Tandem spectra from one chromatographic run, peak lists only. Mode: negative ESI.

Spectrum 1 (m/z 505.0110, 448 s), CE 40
strong (>30%): 269.2120 253.2176 437.2303 267.2325 152.9949 78.9578 164.9269
medium (5-30%): 174.9552 110.9843 300.9019

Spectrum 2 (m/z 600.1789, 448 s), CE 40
strong (>30%): 199.1696 464.2859 296.2673 396.2164
medium (5-30%): 78.9578 112.9842 464.2129 532.2749 295.2636 152.9953

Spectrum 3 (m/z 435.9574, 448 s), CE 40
strong (>30%): 267.2326
medium (5-30%): 268.2359 78.9578 167.0104 269.2116 311.9736
weak (<5%): 110.9840 185.0213 267.1982 435.9544

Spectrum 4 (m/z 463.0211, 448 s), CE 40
strong (>30%): 295.2640
medium (5-30%): 78.9578 167.0105 110.9840
weak (<5%): 185.0215

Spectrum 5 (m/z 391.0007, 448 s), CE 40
strong (>30%): 370.9940 266.9875 302.9882 330.9829 262.9953 268.9447

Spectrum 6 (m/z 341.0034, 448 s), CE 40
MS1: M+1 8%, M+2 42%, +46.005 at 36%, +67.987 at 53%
strong (>30%): 220.1011 96.9586 216.9886 300.9919 236.9958 252.9902
medium (5-30%): 320.9875 78.9579 212.9975 98.9545

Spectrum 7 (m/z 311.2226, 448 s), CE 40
strong (>30%): 174.9552 146.9601
medium (5-30%): 118.9649 242.9429
weak (<5%): 197.1181 75.0075 311.2230 290.9871

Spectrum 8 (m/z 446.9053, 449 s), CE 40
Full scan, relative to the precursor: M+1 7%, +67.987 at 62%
strong (>30%): 174.9551 146.9600 242.9431
medium (5-30%): 218.7633 310.9320 118.9646
weak (<5%): 298.9918 331.1642 142.8815 57.9981

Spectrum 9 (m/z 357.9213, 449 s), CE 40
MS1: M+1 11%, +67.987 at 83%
strong (>30%): 218.3940 218.4211 221.9462
medium (5-30%): 303.4396 78.8065 112.9845 332.4706 59.4082 80.3736

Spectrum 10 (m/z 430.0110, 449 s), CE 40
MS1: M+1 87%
strong (>30%): 78.9578 218.1514 218.1245
medium (5-30%): 158.9778 224.0843 214.8606 290.8674 149.8952

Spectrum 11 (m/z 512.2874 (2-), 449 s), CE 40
strong (>30%): 218.3231 267.2332 152.9948 253.2165
medium (5-30%): 512.2873 78.9577 771.3657 344.7535 431.1489 852.5891

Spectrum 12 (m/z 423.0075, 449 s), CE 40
strong (>30%): 255.2333 78.9579 254.2211 152.9946
medium (5-30%): 278.9865 253.2168 362.9887 314.9851 402.9929 382.9863

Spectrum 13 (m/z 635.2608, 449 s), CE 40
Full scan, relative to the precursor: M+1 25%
strong (>30%): 78.9578 152.9946 171.0055
medium (5-30%): 218.9164 218.8892 635.2656 158.9769 407.2192 450.7583 198.7682

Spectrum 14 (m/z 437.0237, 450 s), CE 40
strong (>30%): 269.2121
medium (5-30%): 78.9577 167.0105 251.2010 110.9840 268.2357
weak (<5%): 171.1016 219.2151 185.0205 267.2324

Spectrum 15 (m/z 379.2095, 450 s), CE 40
strong (>30%): 174.9552 146.9600
medium (5-30%): 242.9433 118.9651
weak (<5%): 197.1181 75.0077 311.2233 379.2113

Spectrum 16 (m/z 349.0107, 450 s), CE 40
strong (>30%): 218.8206 218.7935 328.9860 288.9898 308.9966 268.9834
medium (5-30%): 215.9541 134.9888 64.0215 256.7300

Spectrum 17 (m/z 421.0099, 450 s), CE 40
strong (>30%): 253.2171 152.9946
medium (5-30%): 78.9578 148.9559 216.9437
weak (<5%): 110.9842 224.8126 218.7841 120.9606 218.8226

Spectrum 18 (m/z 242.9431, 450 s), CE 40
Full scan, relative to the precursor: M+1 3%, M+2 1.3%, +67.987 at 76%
strong (>30%): 174.9552 146.9601
medium (5-30%): 118.9650
weak (<5%): 160.9754

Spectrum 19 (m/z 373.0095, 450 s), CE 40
strong (>30%): 218.8354 174.9553 146.9601 304.9140 228.9890 352.9856
medium (5-30%): 312.9935 248.9966 264.9905 79.1007

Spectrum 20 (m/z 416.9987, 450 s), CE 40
strong (>30%): 218.9094
medium (5-30%): 396.9945 218.9354 248.9959 356.9869 326.9884 375.7452

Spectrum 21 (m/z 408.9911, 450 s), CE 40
strong (>30%): 218.2474 408.9941
medium (5-30%): 78.9579 152.9951 388.9842 304.9823 241.1802 368.9805 343.0738 259.8533

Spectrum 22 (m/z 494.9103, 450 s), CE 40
strong (>30%): 297.2434 267.2328 112.9843 218.2161 297.2069 78.9577 290.9490 218.2562 222.9616
medium (5-30%): 224.8081

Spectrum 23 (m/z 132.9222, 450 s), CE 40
strong (>30%): 115.9195
medium (5-30%): 132.9222 116.9195 117.9172
weak (<5%): 100.9327

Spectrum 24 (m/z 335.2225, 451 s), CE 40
strong (>30%): 335.2225
medium (5-30%): 130.9430 115.9193 219.0531 100.9323 314.9875
weak (<5%): 266.9860 274.9939 219.0266 198.9315

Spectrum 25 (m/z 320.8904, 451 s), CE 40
strong (>30%): 116.9273
medium (5-30%): 254.9865 252.9901 78.9579 300.9905 152.9953 240.9884 216.9885 281.0051 204.9869

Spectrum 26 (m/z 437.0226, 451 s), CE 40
strong (>30%): 269.2122
medium (5-30%): 78.9577 167.0105 251.2014 110.9841 268.2353 171.1021
weak (<5%): 164.9258 185.0205 269.2389

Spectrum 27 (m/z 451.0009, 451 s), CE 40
strong (>30%): 283.2634 253.2166
medium (5-30%): 450.9945 78.9580 110.9748 283.2296 430.9836 284.2241 100.0392 152.9943

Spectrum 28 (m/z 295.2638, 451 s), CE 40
strong (>30%): 295.2637 158.9775
medium (5-30%): 130.9825 218.2599 114.9874 226.9656
weak (<5%): 159.9786 254.9842 164.9263 226.9915

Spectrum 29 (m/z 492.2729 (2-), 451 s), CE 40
strong (>30%): 218.1830 227.2010 492.2711 267.2318 152.9950 295.2280
medium (5-30%): 78.9577 303.4478 295.2634 707.1767

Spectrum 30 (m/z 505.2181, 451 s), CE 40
strong (>30%): 253.2169 267.2325 437.2306 269.2118 152.9947 78.9578
medium (5-30%): 164.9268 174.9556 167.0107 110.9842

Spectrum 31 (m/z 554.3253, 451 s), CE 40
strong (>30%): 267.2329 219.2061 554.3218 78.9577 152.9949
medium (5-30%): 421.2406 310.3850 121.9669 107.0315 240.0002

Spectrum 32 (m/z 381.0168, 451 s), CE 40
strong (>30%): 218.8504 152.9951 340.9861 78.9578
medium (5-30%): 320.9952 300.9897 174.9547 146.9591 290.9908 360.9917

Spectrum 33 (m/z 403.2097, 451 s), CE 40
strong (>30%): 335.2225 130.9429 115.9194 403.2109 198.9314
medium (5-30%): 267.2330 100.9324 382.9941 266.9867 342.9859

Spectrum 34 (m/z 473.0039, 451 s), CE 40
strong (>30%): 200.8798 227.2004 472.9972 224.8187 268.8685 104.0688 51.9409 164.8281 71.1010 228.2076

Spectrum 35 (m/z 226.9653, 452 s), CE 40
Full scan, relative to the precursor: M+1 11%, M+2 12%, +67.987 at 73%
strong (>30%): 158.9776 130.9824
medium (5-30%): 218.1901 114.9875 102.9878 218.1635 162.9983 142.9920 178.9916 206.9880

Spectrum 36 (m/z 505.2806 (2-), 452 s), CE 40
strong (>30%): 267.2326 253.2171 269.2114 437.2306 152.9945 505.2834 78.9577
medium (5-30%): 219.7176 164.9261 484.9977

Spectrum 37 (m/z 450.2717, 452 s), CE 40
strong (>30%): 253.2168 284.2224 100.0392 283.2631 450.2662
medium (5-30%): 223.9692 223.9463 78.9575 183.1737 110.9744

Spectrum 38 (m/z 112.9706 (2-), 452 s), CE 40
strong (>30%): 68.9945
medium (5-30%): 112.9702 84.9895 97.9302 224.8089 224.7851
weak (<5%): 137.4301 75.0945 159.1559 102.1086

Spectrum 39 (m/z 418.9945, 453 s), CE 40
strong (>30%): 418.9952 378.9841 398.9889
medium (5-30%): 358.9914 202.9923 186.1526 224.8602

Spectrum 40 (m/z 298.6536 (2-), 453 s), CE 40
strong (>30%): 152.9950 267.2325 219.0041 78.9578 79.9562 278.9866
medium (5-30%): 238.9937 98.9543 103.9187 87.9239

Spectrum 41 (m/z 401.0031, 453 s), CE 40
strong (>30%): 112.9845 219.0087 224.8136 360.9899 218.9721 380.9891 196.8692 256.9825 235.9478 276.9932

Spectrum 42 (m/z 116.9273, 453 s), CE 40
strong (>30%): 116.9276
medium (5-30%): 99.9245
weak (<5%): 100.9246

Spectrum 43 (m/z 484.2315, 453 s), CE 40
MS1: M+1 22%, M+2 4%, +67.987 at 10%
strong (>30%): 78.9580 484.2312
medium (5-30%): 96.9684

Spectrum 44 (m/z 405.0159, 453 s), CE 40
strong (>30%): 100.0392 200.8802 268.8686 337.1993 269.2118 240.9901 364.9877 281.0012
medium (5-30%): 112.9835 183.1737

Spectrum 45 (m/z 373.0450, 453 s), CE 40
strong (>30%): 357.0139 225.0076 208.9760
medium (5-30%): 174.9555 146.9604 373.0462 304.9139 352.9841 228.9885 248.9966

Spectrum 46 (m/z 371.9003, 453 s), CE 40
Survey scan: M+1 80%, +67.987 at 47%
strong (>30%): 219.9754 235.9266 357.0135 220.0017 225.0082
medium (5-30%): 164.0364 352.9843 310.7541 348.2838

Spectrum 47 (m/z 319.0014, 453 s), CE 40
strong (>30%): 112.9845 220.7572 278.9830 298.9930 114.9885
medium (5-30%): 214.9939 235.0010 166.9913 116.9945 157.0332

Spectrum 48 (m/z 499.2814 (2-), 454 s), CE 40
strong (>30%): 218.0037 152.9944 499.2751
medium (5-30%): 267.2332 227.2019 78.9580 158.9780 253.2169 255.2330 479.0040

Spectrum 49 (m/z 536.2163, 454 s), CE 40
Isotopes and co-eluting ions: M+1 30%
strong (>30%): 115.9196 130.9429
medium (5-30%): 100.9325 78.9580 267.2337 380.8380 116.9274 152.9952 112.9837 74.0211

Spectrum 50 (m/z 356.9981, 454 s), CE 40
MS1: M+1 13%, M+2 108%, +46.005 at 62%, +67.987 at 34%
strong (>30%): 221.8085 316.9822 288.9888 336.9863 221.7832 266.9881 308.9990 156.1489 67.8805

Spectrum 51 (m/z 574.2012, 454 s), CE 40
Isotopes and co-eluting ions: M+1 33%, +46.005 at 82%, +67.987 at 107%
strong (>30%): 186.9384 78.9578
medium (5-30%): 228.9491 96.9688 456.1054 152.9961

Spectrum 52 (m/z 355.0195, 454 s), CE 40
strong (>30%): 219.0579 314.9871
medium (5-30%): 334.9966 190.9916 206.9005

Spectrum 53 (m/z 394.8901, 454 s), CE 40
strong (>30%): 227.2011 190.9277 102.9478 199.1701
medium (5-30%): 146.9376 78.9579 326.9880 374.9947 219.0374 224.8094

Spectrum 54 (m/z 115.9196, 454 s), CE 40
strong (>30%): 115.9197 99.9246
weak (<5%): 100.9249

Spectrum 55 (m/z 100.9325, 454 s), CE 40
strong (>30%): 100.9322
weak (<5%): 85.9996 83.9294

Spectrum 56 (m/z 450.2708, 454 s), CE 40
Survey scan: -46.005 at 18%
strong (>30%): 284.2223 100.0391 217.9190 253.2171
medium (5-30%): 283.2614 450.2646 78.9579 183.1735 282.1787 147.0067

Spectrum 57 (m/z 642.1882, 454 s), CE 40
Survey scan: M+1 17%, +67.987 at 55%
strong (>30%): 186.9382 254.9267 217.7760 78.9577
medium (5-30%): 217.8022 296.9388 228.9492 583.6753 293.0788

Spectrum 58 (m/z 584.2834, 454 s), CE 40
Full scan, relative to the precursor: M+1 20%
strong (>30%): 225.1854 584.2885 422.2335 78.9579 152.9950
medium (5-30%): 174.9556 146.9599 225.2089 325.3130 231.2284

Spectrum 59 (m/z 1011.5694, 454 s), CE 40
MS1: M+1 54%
strong (>30%): 152.9947 78.9578 267.2336
medium (5-30%): 1011.5694 253.2164 546.2834 560.2999 96.9683
weak (<5%): 568.3112 225.8213

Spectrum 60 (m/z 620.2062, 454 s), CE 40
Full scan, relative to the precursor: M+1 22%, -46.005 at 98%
strong (>30%): 78.9579 218.1327 186.9382 152.9946
medium (5-30%): 218.1588 96.9685 232.9618 356.7898 335.6508 383.8660

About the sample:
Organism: Edwardsiella tarda
MS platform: Agilent 6470A
Preparation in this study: Cells grown in M9 with or without Arg for 5 h, quenched in cold methanol, extracted with methanol, dried, redissolved in 80% methanol; Vanquish UHPLC with C18 column, Orbitrap MS, Compound Discoverer.
Sample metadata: time: 5 h; material: Bacterial cells; strain: ATCC 15947; medium: M9 minimal medium; treatment: exogenous L-arginine
Dataset: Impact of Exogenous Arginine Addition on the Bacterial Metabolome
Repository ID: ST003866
